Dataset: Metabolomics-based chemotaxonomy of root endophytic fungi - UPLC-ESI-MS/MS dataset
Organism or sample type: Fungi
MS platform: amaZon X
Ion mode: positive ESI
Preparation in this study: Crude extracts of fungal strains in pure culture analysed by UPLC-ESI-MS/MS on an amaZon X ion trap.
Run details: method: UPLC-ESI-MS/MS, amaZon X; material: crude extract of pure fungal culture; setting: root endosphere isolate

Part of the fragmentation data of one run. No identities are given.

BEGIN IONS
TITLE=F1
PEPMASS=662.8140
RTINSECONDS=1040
218.057 48
236.087 25
336.152 590
337.140 106
338.161 20
354.143 81
355.132 28
449.213 190
450.213 61
451.271 24
465.241 22
495.276 34
496.241 20
549.251 999
550.257 390
551.276 210
552.232 42
607.341 204
608.317 80
END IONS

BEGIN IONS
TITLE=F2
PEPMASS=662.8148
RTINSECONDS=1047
218.103 78
219.089 22
236.083 20
336.133 607
337.171 136
338.168 49
354.181 84
355.106 28
449.251 229
450.246 74
451.239 23
495.163 31
496.155 24
549.239 999
550.256 376
551.256 315
552.285 113
607.275 253
608.295 67
620.466 21
646.272 23
650.741 24
END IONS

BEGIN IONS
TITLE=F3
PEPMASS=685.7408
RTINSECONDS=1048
196.122 85
268.951 27
329.275 32
342.384 25
354.932 42
361.688 34
393.448 29
416.053 24
427.191 22
429.049 287
430.035 111
430.179 26
431.026 106
497.247 28
513.240 22
515.206 23
639.349 29
639.708 32
640.279 999
641.324 367
642.288 57
645.185 25
648.334 22
665.873 24
668.404 42
671.303 38
680.650 24
683.399 150
END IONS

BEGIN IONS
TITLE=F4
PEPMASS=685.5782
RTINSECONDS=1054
196.125 122
226.942 61
355.056 225
356.045 69
358.908 65
359.816 47
393.404 57
393.887 56
427.262 66
429.057 976
429.992 572
430.936 250
432.009 82
503.182 105
527.267 54
528.296 46
611.491 53
630.303 49
640.295 999
641.026 79
641.264 365
652.568 51
661.163 51
666.550 55
669.116 51
675.882 79
676.524 77
683.388 253
END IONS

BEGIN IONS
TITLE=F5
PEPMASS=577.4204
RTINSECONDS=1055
190.084 80
265.213 179
294.303 70
296.333 694
297.334 74
310.246 77
314.278 240
315.773 69
323.068 91
340.669 99
497.238 121
531.261 284
531.977 152
532.283 79
533.144 86
536.152 75
539.179 67
545.522 83
550.919 68
555.231 79
558.495 263
558.671 120
559.393 224
559.713 81
560.576 869
561.477 209
564.071 80
575.336 999
END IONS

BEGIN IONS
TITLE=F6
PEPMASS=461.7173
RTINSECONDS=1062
138.134 30
151.129 94
153.097 148
167.065 44
177.109 97
181.083 999
182.111 158
191.067 73
397.288 30
401.385 30
429.380 298
430.347 113
450.931 29
END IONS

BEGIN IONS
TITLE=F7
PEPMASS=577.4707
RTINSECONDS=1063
239.127 107
265.283 196
296.283 422
297.308 242
313.265 183
314.337 222
505.160 110
511.724 103
530.687 124
531.304 203
534.460 116
536.417 250
546.198 158
551.492 92
552.082 108
555.676 130
556.403 114
557.443 110
558.153 115
558.520 230
559.042 132
559.590 228
560.493 808
560.661 287
561.628 349
562.727 102
569.682 104
575.366 999
END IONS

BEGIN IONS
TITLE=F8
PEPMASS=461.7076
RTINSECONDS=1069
137.006 23
151.113 132
153.104 126
167.085 21
177.076 68
181.076 999
182.050 172
191.070 75
402.343 24
429.367 315
430.421 72
438.747 22
END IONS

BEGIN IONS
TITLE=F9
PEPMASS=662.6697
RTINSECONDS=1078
218.090 62
219.134 34
236.166 21
336.132 571
337.143 136
338.090 31
354.165 92
449.227 333
450.310 45
495.271 50
496.342 40
549.259 999
550.266 313
551.266 361
552.263 103
607.308 365
608.328 87
646.297 25
647.531 24
652.646 22
653.710 21
END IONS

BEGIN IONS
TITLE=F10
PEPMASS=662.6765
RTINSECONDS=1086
218.093 59
236.102 21
336.150 405
337.093 109
354.151 56
449.232 230
450.233 83
495.294 52
496.184 31
549.273 999
550.263 251
550.905 31
551.252 300
552.304 60
604.461 22
607.326 387
608.298 77
616.765 22
618.261 23
647.381 71
648.460 46
END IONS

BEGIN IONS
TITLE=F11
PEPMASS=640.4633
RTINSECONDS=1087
186.043 112
196.100 999
197.143 172
198.069 57
214.138 570
215.172 58
314.032 99
427.223 352
428.272 78
444.882 56
509.669 80
527.297 456
528.257 92
542.652 208
557.106 54
557.828 87
592.632 120
593.735 271
594.183 67
594.721 106
612.065 109
613.288 64
616.729 51
617.894 60
620.698 81
623.359 57
630.640 75
635.332 51
END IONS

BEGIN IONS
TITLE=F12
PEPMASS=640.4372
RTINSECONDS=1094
186.161 109
196.122 999
197.152 73
214.061 326
215.024 48
215.249 46
361.809 45
427.198 290
428.196 115
445.172 50
492.731 55
509.724 61
527.241 377
528.239 168
542.713 100
557.749 49
592.587 94
593.715 547
594.326 64
594.754 91
595.756 76
612.224 171
613.283 45
616.482 62
618.526 59
619.061 44
622.501 44
632.584 117
END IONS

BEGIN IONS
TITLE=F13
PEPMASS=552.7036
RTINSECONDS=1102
359.826 91
361.896 999
362.897 144
363.729 49
455.180 61
469.670 52
471.690 92
473.196 107
474.070 85
476.043 62
490.397 122
490.889 132
491.241 157
491.547 100
492.257 140
492.712 72
493.329 52
493.663 88
494.086 105
494.426 93
494.806 82
495.651 62
507.234 59
522.658 53
523.202 101
523.669 143
523.973 80
552.708 198
END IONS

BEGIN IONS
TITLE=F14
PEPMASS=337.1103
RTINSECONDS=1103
115.099 38
143.059 159
144.023 29
189.044 542
205.094 999
206.105 54
221.045 71
222.059 26
231.027 209
236.063 40
236.907 22
249.050 164
266.060 91
267.075 787
268.041 80
275.870 40
278.927 52
290.898 21
291.880 38
293.841 34
310.744 26
317.839 25
319.143 39
321.332 23
END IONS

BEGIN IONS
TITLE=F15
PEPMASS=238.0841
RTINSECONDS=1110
118.046 25
177.006 23
190.991 34
192.031 48
206.058 999
207.047 39
213.867 103
214.962 26
216.963 31
217.985 151
218.985 65
235.956 312
END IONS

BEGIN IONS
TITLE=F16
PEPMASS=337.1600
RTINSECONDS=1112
115.034 42
143.072 306
189.052 856
190.014 34
193.083 39
205.079 999
206.107 175
221.054 185
231.035 271
235.881 23
249.046 252
250.031 39
266.070 125
267.059 817
268.021 137
273.914 37
278.055 23
278.974 62
291.858 74
292.029 29
292.787 34
293.850 149
294.729 36
296.836 30
298.251 27
310.812 25
319.117 58
332.995 29
END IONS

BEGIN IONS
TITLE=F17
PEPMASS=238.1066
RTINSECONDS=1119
117.987 35
178.066 31
190.944 58
191.926 46
192.932 21
206.060 999
206.996 39
207.920 25
216.838 28
217.973 104
218.255 21
218.953 72
235.950 125
END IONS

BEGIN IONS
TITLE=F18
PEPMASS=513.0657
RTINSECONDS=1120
455.260 898
469.032 437
473.869 504
475.108 625
476.066 604
484.416 405
484.746 480
485.141 405
485.403 534
485.674 669
486.075 510
487.050 418
487.459 499
489.437 482
490.353 627
491.193 999
491.826 712
492.170 795
492.964 569
494.723 839
495.160 764
495.799 936
497.362 463
497.830 565
501.822 398
504.344 526
505.845 541
508.530 471
END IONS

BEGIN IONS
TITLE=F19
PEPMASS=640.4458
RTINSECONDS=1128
185.785 43
196.133 999
197.171 126
214.093 517
314.189 37
427.263 208
494.772 49
526.812 52
527.269 357
528.235 75
576.693 38
579.109 38
592.606 48
592.928 38
593.695 605
594.726 234
595.469 49
595.670 35
595.942 39
599.316 42
600.947 38
612.344 98
613.278 52
615.295 33
615.619 54
617.166 47
629.085 35
637.154 38
END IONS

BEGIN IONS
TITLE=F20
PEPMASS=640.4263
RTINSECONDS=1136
186.158 88
196.116 999
197.090 145
197.229 56
214.116 474
215.136 80
427.191 312
445.199 70
492.763 43
513.249 52
527.276 396
528.298 57
529.974 67
548.666 77
579.586 64
588.438 54
592.519 46
592.763 46
593.725 729
594.665 143
612.195 87
612.464 51
613.325 46
615.461 50
617.057 60
622.088 54
622.630 59
636.712 44
END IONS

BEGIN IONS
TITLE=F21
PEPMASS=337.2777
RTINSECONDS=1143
143.078 301
189.018 917
190.035 92
193.025 24
203.119 22
204.162 34
205.084 999
206.107 247
221.067 157
222.003 40
231.018 303
232.119 23
249.056 318
250.025 66
267.071 989
268.051 138
319.144 32
END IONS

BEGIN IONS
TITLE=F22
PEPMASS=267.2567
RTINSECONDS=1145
114.991 27
143.031 268
151.145 60
179.147 40
188.232 28
189.008 999
189.997 77
205.107 626
206.053 38
211.116 35
220.090 57
221.037 44
222.074 30
230.958 68
247.772 20
248.033 71
249.018 251
250.080 72
264.046 60
END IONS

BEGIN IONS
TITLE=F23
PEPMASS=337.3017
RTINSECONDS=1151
115.066 72
143.077 252
144.044 39
189.027 639
190.080 68
203.050 49
205.099 999
206.080 107
221.068 166
231.055 258
232.103 49
249.059 315
250.130 36
252.732 21
267.059 702
268.068 158
303.272 24
315.370 24
319.196 25
END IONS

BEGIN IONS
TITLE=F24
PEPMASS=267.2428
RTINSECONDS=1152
136.084 28
143.070 595
144.167 91
149.959 41
162.084 27
182.022 49
189.014 999
190.108 107
202.910 67
205.053 972
206.076 201
209.178 29
218.803 20
220.081 111
221.052 130
221.929 21
222.150 42
234.908 132
245.804 41
247.804 36
247.996 35
249.034 309
249.974 118
END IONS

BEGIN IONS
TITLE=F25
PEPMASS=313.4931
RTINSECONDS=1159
109.115 492
110.053 78
113.022 337
117.100 357
137.115 359
139.135 32
149.103 39
151.053 246
159.209 172
165.165 455
173.116 296
180.216 874
221.146 87
226.959 999
231.145 116
239.177 130
239.919 166
252.959 204
255.114 133
257.144 338
258.302 85
267.020 113
275.146 123
284.241 229
289.695 440
295.178 150
296.147 106
309.861 77
END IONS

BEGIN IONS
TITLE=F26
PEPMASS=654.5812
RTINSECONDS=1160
196.092 999
200.241 146
210.158 870
211.145 456
212.053 184
214.068 401
228.142 616
314.210 271
427.181 444
428.180 369
441.163 262
442.292 253
443.211 187
445.115 151
525.575 229
527.272 278
528.100 142
541.172 628
543.178 177
599.274 189
609.429 211
611.056 475
630.336 332
636.959 207
637.277 220
638.266 834
640.236 274
648.404 159
END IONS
